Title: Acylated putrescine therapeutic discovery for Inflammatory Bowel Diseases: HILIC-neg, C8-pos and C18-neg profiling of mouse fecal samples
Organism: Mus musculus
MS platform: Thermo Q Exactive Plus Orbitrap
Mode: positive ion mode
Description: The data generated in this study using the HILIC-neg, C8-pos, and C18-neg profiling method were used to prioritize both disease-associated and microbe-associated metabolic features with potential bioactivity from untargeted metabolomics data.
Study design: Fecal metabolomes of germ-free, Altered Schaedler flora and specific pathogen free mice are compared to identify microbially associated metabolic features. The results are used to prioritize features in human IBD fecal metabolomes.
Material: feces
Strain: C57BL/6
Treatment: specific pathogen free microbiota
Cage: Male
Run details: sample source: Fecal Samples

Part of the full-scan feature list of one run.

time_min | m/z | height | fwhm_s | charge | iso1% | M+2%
7.28 | 861.512 | 2.6e5 | 4 | 1 | 61 | -
7.28 | 771.561 | 2.5e5 | 7 | - | - | -
7.29 | 447.347 | 1.4e6 | 6 | 1 | 32 | -
7.29 | 756.216 | 6.4e5 | 8 | 1 | 18 | -
7.30 | 741.541 | 7.7e5 | 8 | - | - | -
7.30 | 469.330 | 7.2e5 | 5 | - | - | -
7.30 | 571.671 | 4.6e5 | 6 | - | - | -
7.30 | 964.710 | 2.6e5 | 6 | - | - | -
7.30 | 648.483 | 1.3e6 | 7 | - | - | -
7.30 | 641.214 | 3.4e5 | 6 | - | - | -
7.30 | 756.885 | 2.9e5 | 6 | - | - | -
7.30 | 571.420 | 4.0e5 | 7 | 2 | 109 | -
7.31 | 560.665 | 4.9e5 | 7 | 2 | 40 | -
7.31 | 560.414 | 4.3e5 | 6 | 2 | 77 | -
7.31 | 963.707 | 3.0e5 | 9 | - | - | -
7.31 | 672.823 | 3.0e5 | 7 | - | - | -
7.31 | 431.329 | 2.8e5 | 4 | 1 | 30 | -
7.32 | 409.347 | 1.4e6 | 4 | 1 | 37 | -
7.32 | 633.807 | 1.2e6 | 9 | 3 | 108 | -
7.32 | 741.207 | 6.9e5 | 7 | 1 | 42 | -
7.32 | 646.427 | 5.7e5 | 4 | - | - | -
7.32 | 630.208 | 3.7e5 | 7 | - | - | -
7.32 | 770.679 | 2.6e5 | 4 | 1 | 59 | -
7.32 | 726.866 | 9.9e5 | 7 | 1 | 14 | -
7.32 | 442.404 | 9.6e5 | 4 | 1 | 34 | -
7.32 | 741.875 | 6.0e5 | 8 | - | - | -
7.32 | 941.694 | 4.4e5 | 7 | 2 | 103 | -
7.32 | 549.658 | 4.2e5 | 7 | - | - | -
7.32 | 630.459 | 3.1e5 | 6 | - | - | -
7.32 | 449.318 | 2.9e5 | 4 | 1 | 46 | -
7.32 | 727.534 | 2.9e5 | 7 | - | - | -
7.33 | 919.680 | 4.7e5 | 8 | - | - | -
7.33 | 843.699 | 2.7e5 | 3 | 1 | 71 | -
7.33 | 469.415 | 2.7e5 | 4 | 1 | 38 | -
7.33 | 619.468 | 1.1e6 | 10 | - | - | -
7.33 | 619.201 | 4.4e5 | 7 | - | - | -
7.33 | 549.909 | 3.1e5 | 6 | - | - | -
7.33 | 647.430 | 2.6e5 | 4 | - | - | -
7.34 | 726.531 | 8.6e5 | 8 | - | - | -
7.34 | 538.902 | 3.4e5 | 7 | - | - | -
7.35 | 712.525 | 7.4e5 | 8 | - | - | -
7.35 | 619.800 | 6.1e5 | 10 | - | - | -
7.35 | 538.652 | 4.4e5 | 7 | - | - | -
7.36 | 920.182 | 5.1e5 | 10 | 1 | 32 | -
7.36 | 618.951 | 3.6e5 | 8 | 1 | 26 | -
7.36 | 805.249 | 3.1e5 | 8 | - | - | -
7.36 | 629.957 | 2.7e5 | 7 | - | - | -
7.36 | 402.349 | 2.7e5 | 4 | 1 | 32 | -
7.36 | 711.856 | 9.8e5 | 8 | 1 | 40 | -
7.36 | 899.172 | 2.8e5 | 8 | - | - | -
7.37 | 727.200 | 6.3e5 | 8 | - | - | -
7.37 | 549.408 | 4.5e5 | 10 | - | - | -
7.37 | 608.444 | 2.8e5 | 9 | - | - | -
7.38 | 619.132 | 1.1e6 | 10 | 1 | 28 | -
7.38 | 538.401 | 3.5e5 | 8 | - | - | -
7.38 | 570.439 | 3.3e5 | 6 | - | - | -
7.38 | 819.924 | 2.5e5 | 8 | - | - | -
7.38 | 697.181 | 1.1e6 | 8 | 3 | 112 | -
7.38 | 712.190 | 1.1e6 | 8 | - | - | -
7.38 | 237.075 | 1.1e6 | 79 | - | - | -
7.38 | 431.352 | 6.9e5 | 4 | 1 | 32 | -
7.38 | 306.277 | 6.7e5 | 80 | - | - | -
7.38 | 920.684 | 2.9e5 | 9 | - | - | -
7.38 | 650.359 | 2.8e5 | 4 | 2 | 75 | -
7.38 | 608.466 | 1.2e6 | 4 | 1 | 38 | 9
7.38 | 897.668 | 1.0e6 | 10 | 2 | 98 | -
7.38 | 607.944 | 4.0e5 | 7 | - | - | -
7.38 | 804.581 | 3.4e5 | 6 | 3 | 135 | -
7.39 | 608.195 | 5.7e5 | 7 | 2 | 40 | -
7.39 | 597.439 | 4.0e5 | 7 | - | - | -
7.39 | 566.418 | 3.0e5 | 4 | - | - | -
7.39 | 366.139 | 2.5e5 | 3 | - | - | -
7.39 | 605.459 | 4.6e5 | 9 | - | - | -
7.39 | 527.394 | 3.2e5 | 9 | 2 | 91 | -
7.39 | 354.373 | 2.6e5 | 4 | - | - | -
7.40 | 789.905 | 4.3e5 | 6 | - | - | -
7.40 | 527.645 | 3.5e5 | 6 | - | - | -
7.40 | 790.574 | 4.2e5 | 6 | - | - | -
7.41 | 1015.242 | 3.0e5 | 7 | - | - | -
7.41 | 516.388 | 2.9e5 | 10 | - | - | -
7.41 | 645.473 | 8.2e5 | 4 | 1 | 46 | -
7.42 | 369.352 | 5.1e5 | 4 | 1 | 29 | -
7.42 | 682.505 | 1.2e6 | 8 | 3 | 114 | -
7.42 | 597.188 | 6.2e5 | 8 | - | - | -
7.42 | 776.233 | 3.1e5 | 7 | - | - | -
7.42 | 1014.741 | 2.6e5 | 8 | 1 | 73 | -
7.43 | 790.239 | 6.3e5 | 7 | - | - | -
7.43 | 596.937 | 5.3e5 | 5 | 1 | 20 | -
7.43 | 992.728 | 3.3e5 | 9 | 2 | 116 | -
7.44 | 586.182 | 7.0e5 | 7 | - | - | -
7.44 | 775.564 | 7.0e5 | 8 | 3 | 80 | -
7.44 | 575.175 | 6.5e5 | 7 | - | - | -
7.44 | 585.931 | 5.4e5 | 5 | 2 | 80 | -
7.44 | 736.697 | 5.0e5 | 4 | 1 | 71 | 21
7.44 | 516.638 | 3.2e5 | 7 | 2 | 49 | -
7.45 | 653.154 | 1.5e6 | 9 | 1 | 31 | -
7.45 | 667.830 | 1.4e6 | 9 | 1 | 28 | -
7.45 | 430.404 | 1.1e6 | 4 | 1 | 28 | -
7.45 | 797.717 | 8.5e5 | 3 | 1 | 66 | 20
7.45 | 761.223 | 6.9e5 | 8 | - | - | -
7.45 | 634.427 | 6.0e5 | 3 | 1 | 41 | -
7.45 | 574.924 | 5.9e5 | 7 | - | - | -
7.45 | 650.536 | 4.9e5 | 10 | 1 | 46 | -
7.45 | 437.318 | 4.4e5 | 4 | 1 | 33 | -
7.45 | 683.508 | 4.3e5 | 8 | - | - | -
7.45 | 564.419 | 3.8e5 | 4 | - | - | -
7.45 | 819.699 | 3.4e5 | 3 | 1 | 65 | -
7.45 | 631.493 | 3.3e5 | 6 | 1 | 46 | -
7.45 | 761.557 | 2.8e5 | 9 | - | - | -
7.45 | 597.520 | 6.7e5 | 4 | 1 | 41 | -
7.45 | 861.513 | 6.7e5 | 5 | 1 | 57 | -
7.45 | 970.715 | 4.0e5 | 7 | - | - | -
7.45 | 839.531 | 3.8e5 | 4 | 1 | 56 | -
7.45 | 655.725 | 2.5e5 | 8 | - | - | -
7.46 | 821.519 | 3.0e5 | 5 | 1 | 63 | -
7.46 | 575.676 | 2.8e5 | 5 | - | - | -
7.46 | 760.888 | 9.4e5 | 7 | 1 | 15 | -
7.46 | 775.229 | 5.2e5 | 8 | - | - | -
7.47 | 564.169 | 6.9e5 | 7 | - | - | -
7.47 | 575.426 | 5.2e5 | 9 | - | - | -
7.47 | 971.718 | 2.5e5 | 9 | - | - | -
7.47 | 553.390 | 1.1e6 | 4 | 1 | 37 | -
7.47 | 563.918 | 6.5e5 | 7 | - | - | -
7.47 | 746.882 | 4.1e5 | 6 | - | - | -
7.47 | 1099.711 | 3.4e5 | 4 | - | - | -
7.47 | 655.976 | 2.6e5 | 7 | - | - | -
7.48 | 653.489 | 1.5e6 | 9 | 3 | 65 | -
7.48 | 971.216 | 4.8e5 | 8 | - | - | -
7.49 | 745.879 | 9.7e5 | 7 | - | - | -
7.49 | 746.547 | 7.1e5 | 8 | - | - | -
7.49 | 948.702 | 4.9e5 | 9 | - | - | -
7.49 | 553.413 | 4.3e5 | 8 | - | - | -
7.49 | 634.213 | 3.1e5 | 6 | - | - | -
7.49 | 405.373 | 1.1e6 | 5 | 1 | 35 | -
7.49 | 760.554 | 7.4e5 | 7 | - | - | -
7.49 | 644.467 | 3.5e5 | 6 | 2 | 92 | -
7.49 | 823.928 | 3.4e5 | 7 | - | - | -
7.50 | 638.814 | 1.5e6 | 10 | - | - | -
7.50 | 516.426 | 4.5e5 | 3 | 1 | 28 | -
7.50 | 644.718 | 4.3e5 | 7 | - | - | -
7.50 | 690.568 | 2.6e5 | 4 | 1 | 53 | -
7.51 | 746.213 | 1.1e6 | 8 | - | - | -
7.51 | 731.872 | 9.6e5 | 7 | - | - | -
7.51 | 838.938 | 3.9e5 | 7 | - | - | -
7.51 | 633.461 | 3.4e5 | 6 | - | - | -
7.51 | 384.384 | 3.2e5 | 3 | - | - | -
7.51 | 824.597 | 2.8e5 | 8 | - | - | -
7.51 | 638.479 | 1.5e6 | 9 | - | - | -
7.51 | 633.712 | 4.7e5 | 7 | - | - | -
7.51 | 553.664 | 2.6e5 | 3 | - | - | -
7.51 | 639.148 | 9.8e5 | 9 | - | - | -
7.51 | 574.484 | 6.0e5 | 11 | 1 | 46 | -
7.51 | 552.911 | 5.8e5 | 8 | - | - | -
7.52 | 657.593 | 5.8e5 | 4 | 1 | 46 | -
7.52 | 429.394 | 5.1e5 | 4 | - | - | -
7.52 | 633.963 | 3.9e5 | 7 | - | - | -
7.52 | 838.603 | 3.1e5 | 6 | - | - | -
7.52 | 731.203 | 1.1e6 | 8 | 3 | 115 | -
7.52 | 451.376 | 1.1e6 | 4 | 1 | 30 | -
7.52 | 564.431 | 9.1e5 | 3 | 1 | 38 | -
7.52 | 553.162 | 7.0e5 | 7 | - | - | -
7.52 | 442.405 | 6.9e5 | 4 | - | - | -
7.52 | 569.386 | 5.1e5 | 4 | 1 | 37 | -
7.52 | 622.455 | 4.6e5 | 7 | 2 | 109 | -
7.52 | 615.499 | 4.5e5 | 7 | 1 | 40 | -
7.52 | 639.482 | 4.5e5 | 9 | - | - | -
7.53 | 716.528 | 1.4e6 | 7 | 3 | 98 | -
7.53 | 926.689 | 1.1e6 | 9 | 2 | 106 | -
7.53 | 798.550 | 9.1e5 | 4 | 1 | 44 | -
7.53 | 622.705 | 6.3e5 | 7 | - | - | -
7.53 | 949.204 | 5.7e5 | 8 | 2 | 60 | -
7.53 | 611.448 | 5.0e5 | 8 | - | - | -
7.53 | 542.407 | 4.6e5 | 7 | - | - | -
7.53 | 732.207 | 4.5e5 | 8 | - | - | -
7.53 | 824.262 | 4.3e5 | 7 | - | - | -
7.53 | 821.718 | 3.9e5 | 3 | 1 | 65 | -
7.53 | 748.697 | 3.3e5 | 4 | 1 | 68 | -
7.53 | 625.141 | 3.1e5 | 6 | - | - | -
7.53 | 662.487 | 2.6e5 | 2 | - | - | -
7.53 | 839.272 | 2.6e5 | 6 | - | - | -
7.53 | 444.420 | 1.4e6 | 3 | 1 | 38 | 48
7.53 | 542.156 | 5.9e5 | 7 | 2 | 39 | -
7.54 | 449.376 | 1.3e6 | 4 | 1 | 35 | -
7.54 | 402.395 | 9.9e5 | 3 | 1 | 26 | -
7.54 | 407.350 | 7.7e5 | 4 | 1 | 32 | -
7.54 | 809.252 | 4.6e5 | 7 | - | - | -
7.54 | 427.379 | 3.9e5 | 5 | 1 | 37 | -
7.54 | 646.427 | 2.8e5 | 5 | 1 | 64 | -
7.54 | 655.493 | 4.8e5 | 9 | - | - | -
7.54 | 458.436 | 4.0e5 | 4 | 1 | 37 | -
7.54 | 449.318 | 2.8e5 | 5 | 1 | 36 | -
7.54 | 468.405 | 2.7e5 | 4 | 1 | 34 | -
7.54 | 443.408 | 2.5e5 | 4 | - | - | -
7.55 | 600.943 | 5.0e5 | 8 | 2 | 53 | -
7.55 | 601.193 | 2.8e5 | 7 | - | - | -
7.55 | 701.853 | 1.4e6 | 8 | - | - | -
7.55 | 567.421 | 8.2e5 | 13 | - | - | -
7.55 | 809.587 | 4.9e5 | 7 | 3 | 80 | -
7.55 | 531.149 | 4.7e5 | 8 | 2 | 44 | -
7.55 | 541.905 | 4.5e5 | 7 | - | - | -
